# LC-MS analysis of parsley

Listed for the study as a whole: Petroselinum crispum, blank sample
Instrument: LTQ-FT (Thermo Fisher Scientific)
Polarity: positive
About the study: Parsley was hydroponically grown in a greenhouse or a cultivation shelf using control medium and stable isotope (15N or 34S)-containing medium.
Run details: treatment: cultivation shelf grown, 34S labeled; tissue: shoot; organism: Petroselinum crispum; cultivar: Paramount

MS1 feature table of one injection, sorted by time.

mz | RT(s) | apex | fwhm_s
585.7561 | 694 | 6.1e4 | 11
1134.4600 | 694 | 5.9e4 | 9
450.5054 | 694 | 5.6e4 | 39
751.7718 | 694 | 5.6e4 | 38
479.8510 | 694 | 5.5e4 | 31
800.6101 | 694 | 5.1e4 | 12
947.5631 | 694 | 4.9e4 | 10
331.8736 | 694 | 4.8e4 | 11
989.5448 | 694 | 4.7e4 | 12
501.7945 | 694 | 4.6e4 | 12
736.6608 | 694 | 4.5e4 | 14
586.7090 | 694 | 4.4e4 | 17
628.6721 | 694 | 4.3e4 | 16
1116.4853 | 694 | 4.3e4 | 5
1090.4812 | 694 | 4.2e4 | 9
820.6231 | 694 | 4.1e4 | 10
968.6072 | 694 | 4.1e4 | 5
839.5912 | 694 | 4.0e4 | 10
515.8621 | 694 | 4.0e4 | 44
521.0917 | 694 | 3.9e4 | 48
885.6400 | 694 | 3.8e4 | 10
844.0864 | 694 | 3.8e4 | 47
956.5041 | 694 | 3.8e4 | 10
669.6726 | 695 | 1.4e5 | 13
673.2214 | 695 | 1.4e5 | 49
967.4194 | 695 | 1.4e5 | 50
560.3221 | 695 | 1.3e5 | 47
462.7662 | 695 | 1.3e5 | 14
966.5364 | 695 | 1.2e5 | 13
563.8344 | 695 | 1.1e5 | 47
677.0217 | 695 | 9.7e4 | 52
519.2119 | 695 | 9.2e4 | 52
754.6334 | 695 | 9.0e4 | 10
717.7232 | 695 | 8.9e4 | 14
520.7147 | 695 | 8.9e4 | 52
751.6811 | 695 | 8.6e4 | 11
836.5959 | 695 | 8.6e4 | 12
863.6022 | 695 | 7.8e4 | 12
921.5578 | 695 | 7.8e4 | 12
482.1014 | 695 | 7.1e4 | 47
